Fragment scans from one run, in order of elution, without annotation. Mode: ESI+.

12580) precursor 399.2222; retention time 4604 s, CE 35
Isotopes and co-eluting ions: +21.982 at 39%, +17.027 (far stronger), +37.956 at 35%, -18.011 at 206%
150.147(21)
153.052(9)
180.027(17)
203.095(8)
211.192(16)
226.261(12)
254.150(9)
279.126(28)
281.156(13)
307.285(14)
312.347(12)
313.111(14)
319.260(28)
325.126(14)
335.029(18)
353.257(13)
354.113(19)
363.189(15)
367.849(21)
371.116(35)
379.179(9)
381.036(100)

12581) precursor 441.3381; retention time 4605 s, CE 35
177.018(8)
181.105(14)
191.837(9)
220.117(47)
221.242(100)
222.257(65)
240.290(7)
250.889(9)
269.236(10)
281.044(8)
285.301(12)
286.265(8)
298.164(7)
311.324(29)
329.683(8)
365.292(7)
367.112(11)
370.713(7)
376.796(8)
395.356(17)
423.382(32)
424.216(7)

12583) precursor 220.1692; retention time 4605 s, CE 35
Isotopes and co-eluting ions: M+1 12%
105.029(24)
121.986(100)

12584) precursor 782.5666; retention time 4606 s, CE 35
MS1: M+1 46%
318.303(9)
423.401(10)
502.399(79)
503.519(100)
504.520(53)
520.366(42)
521.287(36)
522.640(7)
541.348(30)
565.079(9)
585.318(9)
586.238(19)
622.610(43)
640.366(8)
643.556(22)
650.651(14)
686.617(14)
703.400(22)
738.624(6)
766.348(47)
767.303(19)

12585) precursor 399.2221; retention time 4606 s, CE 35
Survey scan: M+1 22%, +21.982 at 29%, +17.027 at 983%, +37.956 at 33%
132.893(18)
215.150(8)
219.065(18)
255.021(33)
267.310(22)
273.077(7)
291.219(8)
301.914(14)
311.154(15)
313.332(16)
319.139(31)
327.142(13)
339.319(16)
340.164(15)
341.366(7)
353.651(10)
357.263(14)
363.367(18)
380.169(15)
381.307(100)
382.470(9)
384.336(17)

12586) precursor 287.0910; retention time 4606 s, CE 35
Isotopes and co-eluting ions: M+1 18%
202.015(5)
203.028(100)
204.034(18)

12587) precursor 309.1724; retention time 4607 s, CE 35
103.041(71)
126.902(17)
134.968(17)
144.975(6)
147.054(56)
174.967(5)
178.907(100)
188.924(15)
190.932(18)
211.071(5)
222.921(9)
235.042(10)
251.244(17)
263.265(10)
264.175(5)
265.268(6)
266.952(25)
273.151(14)
274.230(6)
280.957(10)
291.207(79)
297.000(7)

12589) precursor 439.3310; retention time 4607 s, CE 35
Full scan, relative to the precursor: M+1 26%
220.176(100)
381.356(5)
421.401(9)

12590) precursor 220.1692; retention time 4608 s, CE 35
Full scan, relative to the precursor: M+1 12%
104.962(20)
106.041(27)
122.004(85)
122.954(100)

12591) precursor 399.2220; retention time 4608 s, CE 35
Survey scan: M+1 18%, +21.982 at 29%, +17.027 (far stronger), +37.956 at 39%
125.052(11)
146.162(5)
170.062(10)
175.176(8)
220.214(7)
232.292(5)
261.323(5)
265.076(10)
267.301(13)
279.145(11)
297.193(8)
325.309(20)
338.266(8)
339.226(20)
353.208(12)
355.320(5)
356.777(8)
363.012(12)
365.438(7)
370.222(5)
381.151(100)
390.442(24)

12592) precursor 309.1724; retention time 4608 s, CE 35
102.942(58)
123.144(8)
127.069(13)
135.021(14)
145.003(16)
147.045(64)
175.205(8)
179.012(100)
189.053(26)
190.921(12)
198.999(8)
207.111(11)
221.120(7)
235.193(14)
251.216(14)
263.233(8)
267.081(16)
273.132(8)
274.142(14)
281.293(15)
289.781(7)
291.256(60)

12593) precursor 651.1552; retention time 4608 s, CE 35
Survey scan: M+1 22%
271.131(100)
433.185(4)
519.101(62)
564.962(4)

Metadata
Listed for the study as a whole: Petroselinum crispum, blank sample
MS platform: LTQ-FT (Thermo Fisher Scientific)
Sample: organism: Petroselinum crispum; tissue: shoot; treatment: greenhouse grown, 34S labeled; cultivar: Paramount
Data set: LC-MS analysis of parsley
